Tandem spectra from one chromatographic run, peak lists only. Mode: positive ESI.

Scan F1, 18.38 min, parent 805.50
787.4739(1000) 786.4908(882) 574.3596(671) 556.3490(461) 640.4069(386) 760.4760(241) 759.4793(199) 590.3697(168)
788.4788(164) 541.3385(156) 703.4169(149) 457.2811(143) 546.3650(117) 742.4620(108)

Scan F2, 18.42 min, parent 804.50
787.4739(1000) 786.4904(961) 574.3596(616) 556.3489(500) 640.4067(438) 759.4796(230) 760.4758(224) 541.3380(188)
590.3695(187) 788.4792(170) 457.2812(157) 703.4177(149) 546.3644(134) 742.4634(119)

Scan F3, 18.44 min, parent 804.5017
787.4778(1000) 786.4901(829) 574.3592(689) 556.3486(500) 788.4775(396) 640.4064(388) 760.4771(305) 759.4791(207)
590.3690(199) 575.3622(183) 541.3381(180) 457.2809(167) 557.3519(163) 641.4098(161)

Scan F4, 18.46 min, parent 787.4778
640.4066(1000) 769.4633(888) 759.4783(646) 670.3958(445) 770.4665(414) 742.4631(373) 541.3384(329) 741.4688(292)
382.2492(274) 671.3990(196) 760.4825(190) 758.4958(163) 642.4006(153) 641.4102(141)

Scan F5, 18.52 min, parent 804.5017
787.4780(1000) 786.4902(849) 574.3593(697) 556.3486(499) 788.4778(405) 640.4066(393) 760.4773(310) 759.4795(203)
590.3691(187) 575.3625(184) 541.3383(180) 457.2810(167) 641.4097(150) 557.3521(149)

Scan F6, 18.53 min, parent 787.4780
640.4061(1000) 769.4629(925) 759.4779(681) 670.3953(472) 770.4661(438) 741.4683(366) 541.3380(359) 742.4631(338)
382.2489(278) 671.3987(200) 758.4943(176) 760.4813(176) 641.4093(164) 642.4003(158)

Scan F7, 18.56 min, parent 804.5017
787.4776(1000) 786.4901(826) 574.3591(697) 556.3484(519) 788.4762(403) 640.4063(390) 760.4771(307) 759.4789(198)
575.3623(188) 541.3382(185) 590.3687(176) 457.2808(164) 641.4096(157) 557.3517(156)

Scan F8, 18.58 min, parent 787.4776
640.4064(1000) 769.4633(984) 759.4781(711) 670.3955(472) 770.4666(429) 742.4635(391) 741.4688(327) 541.3384(322)
382.2490(294) 671.3990(229) 760.4822(182) 641.4103(173) 758.4960(167) 642.4006(146)

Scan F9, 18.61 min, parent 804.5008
787.4739(1000) 786.4894(970) 574.3588(708) 556.3483(542) 640.4059(445) 788.4766(360) 760.4758(313) 759.4786(236)
541.3376(229) 590.3686(188) 457.2804(173) 742.4619(156) 703.4165(150) 546.3643(143)

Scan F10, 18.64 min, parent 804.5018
787.4775(1000) 786.4901(816) 574.3591(683) 556.3484(485) 640.4063(375) 788.4766(361) 760.4768(286) 575.3621(188)
759.4788(188) 541.3380(181) 590.3688(179) 457.2808(163) 641.4095(149) 557.3519(145)

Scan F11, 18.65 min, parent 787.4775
640.4065(1000) 769.4633(981) 759.4784(676) 670.3955(515) 770.4665(404) 742.4639(389) 541.3383(350) 741.4693(332)
382.2492(280) 671.3990(217) 758.4959(182) 642.4006(158) 760.4815(146) 641.4101(134)

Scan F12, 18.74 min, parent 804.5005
787.4750(1000) 786.4904(980) 574.3596(720) 556.3491(560) 640.4067(488) 788.4778(382) 760.4767(328) 759.4796(230)
541.3383(202) 590.3694(196) 457.2813(185) 703.4172(162) 742.4625(152) 546.3649(150)

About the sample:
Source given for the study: Bacteria
Instrument: LTQ Orbitrap
Strain: isolate KP072
Medium: ISP-2 broth with sea salt
Method: LTQ Orbitrap positive mode
Material: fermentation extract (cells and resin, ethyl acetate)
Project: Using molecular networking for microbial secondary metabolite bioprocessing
